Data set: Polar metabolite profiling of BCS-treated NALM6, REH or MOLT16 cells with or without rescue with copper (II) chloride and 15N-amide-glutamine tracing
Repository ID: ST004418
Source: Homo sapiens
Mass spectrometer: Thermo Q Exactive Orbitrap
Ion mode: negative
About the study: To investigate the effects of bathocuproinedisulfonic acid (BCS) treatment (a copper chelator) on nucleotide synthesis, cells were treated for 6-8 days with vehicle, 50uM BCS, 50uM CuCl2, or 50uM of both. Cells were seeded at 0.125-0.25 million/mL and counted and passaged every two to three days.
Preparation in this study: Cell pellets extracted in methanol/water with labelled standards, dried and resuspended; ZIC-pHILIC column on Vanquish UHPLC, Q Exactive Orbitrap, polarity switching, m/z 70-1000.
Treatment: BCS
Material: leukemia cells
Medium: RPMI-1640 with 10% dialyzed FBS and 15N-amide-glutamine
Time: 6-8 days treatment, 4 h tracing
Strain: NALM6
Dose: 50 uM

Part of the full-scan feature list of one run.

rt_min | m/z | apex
9.06 | 144.032 | 3.4e5
9.06 | 345.028 | 2.8e5
9.06 | 151.053 | 2.5e5
9.06 | 171.140 | 1.8e5
9.06 | 110.993 | 1.7e5
9.06 | 191.040 | 1.6e5
9.06 | 100.987 | 1.5e5
9.06 | 483.081 | 1.5e5
9.06 | 423.040 | 1.3e5
9.06 | 448.020 | 1.3e5
9.06 | 294.994 | 1.1e5
9.08 | 363.038 | 8.5e5
9.08 | 408.060 | 3.7e5
9.08 | 281.471 | 2.1e5
9.08 | 445.043 | 2.0e5
9.08 | 362.042 | 1.8e5
9.08 | 698.080 | 1.4e5
9.08 | 389.054 | 1.2e5
9.08 | 383.986 | 4.3e5
9.08 | 333.028 | 2.4e5
9.08 | 405.029 | 2.1e5
9.08 | 185.113 | 2.0e5
9.08 | 191.012 | 1.8e5
9.08 | 854.131 | 1.8e5
9.08 | 406.044 | 1.3e5
9.08 | 378.048 | 1.3e5
9.08 | 276.017 | 1.2e5
9.10 | 391.033 | 1.4e6
9.10 | 407.064 | 1.8e5
9.11 | 89.025 | 1.9e6
9.11 | 540.055 | 1.2e6
9.11 | 212.076 | 1.0e6
9.11 | 102.020 | 5.1e5
9.11 | 390.037 | 4.9e5
9.11 | 278.999 | 3.8e5
9.11 | 91.022 | 3.4e5
9.11 | 338.017 | 3.4e5
9.11 | 122.993 | 2.2e5
9.11 | 116.037 | 1.8e5
9.11 | 471.026 | 1.5e5
9.11 | 408.047 | 1.4e5
9.11 | 409.063 | 1.3e5
9.11 | 343.029 | 1.3e5
9.13 | 349.059 | 1.6e6
9.13 | 128.050 | 1.6e6
9.13 | 343.042 | 8.7e5
9.13 | 332.076 | 8.1e5
9.13 | 317.032 | 5.7e5
9.13 | 390.049 | 5.5e5
9.13 | 348.062 | 5.4e5
9.13 | 128.001 | 3.0e5
9.13 | 429.049 | 2.9e5
9.13 | 131.000 | 2.9e5
9.13 | 115.042 | 2.6e5
9.13 | 126.021 | 2.5e5
9.13 | 363.057 | 2.0e5
9.13 | 421.063 | 1.9e5
9.13 | 409.008 | 1.8e5
9.13 | 229.987 | 1.8e5
9.13 | 346.047 | 1.4e5
9.13 | 304.061 | 1.3e5
9.13 | 332.031 | 1.3e5
9.13 | 251.078 | 1.2e5
9.13 | 360.027 | 1.2e5
9.13 | 227.203 | 1.2e5
9.13 | 448.078 | 1.2e5
9.13 | 393.068 | 1.2e5
9.13 | 405.009 | 1.1e5
9.13 | 290.089 | 1.1e5
9.15 | 347.043 | 5.9e5
9.15 | 341.073 | 3.7e5
9.15 | 390.999 | 1.7e5
9.15 | 441.089 | 1.5e5
9.16 | 838.134 | 1.6e6
9.16 | 203.021 | 9.7e5
9.16 | 449.075 | 7.7e5
9.16 | 145.063 | 7.0e5
9.16 | 197.008 | 6.8e5
9.16 | 361.023 | 3.8e5
9.16 | 392.053 | 3.5e5
9.16 | 386.042 | 3.4e5
9.16 | 432.129 | 3.3e5
9.16 | 316.035 | 2.9e5
9.16 | 246.034 | 2.4e5
9.16 | 258.985 | 2.2e5
9.16 | 264.073 | 2.1e5
9.16 | 275.042 | 2.1e5
9.16 | 230.068 | 1.9e5
9.16 | 475.090 | 1.9e5
9.16 | 232.046 | 1.7e5
9.16 | 432.025 | 1.7e5
9.16 | 344.073 | 1.7e5
9.18 | 387.038 | 6.5e5
9.18 | 365.037 | 6.1e5
9.18 | 83.014 | 1.3e6
9.18 | 189.005 | 9.2e5
9.18 | 271.004 | 8.6e5
9.18 | 121.031 | 5.0e5
9.18 | 292.068 | 4.3e5
9.18 | 393.079 | 4.3e5
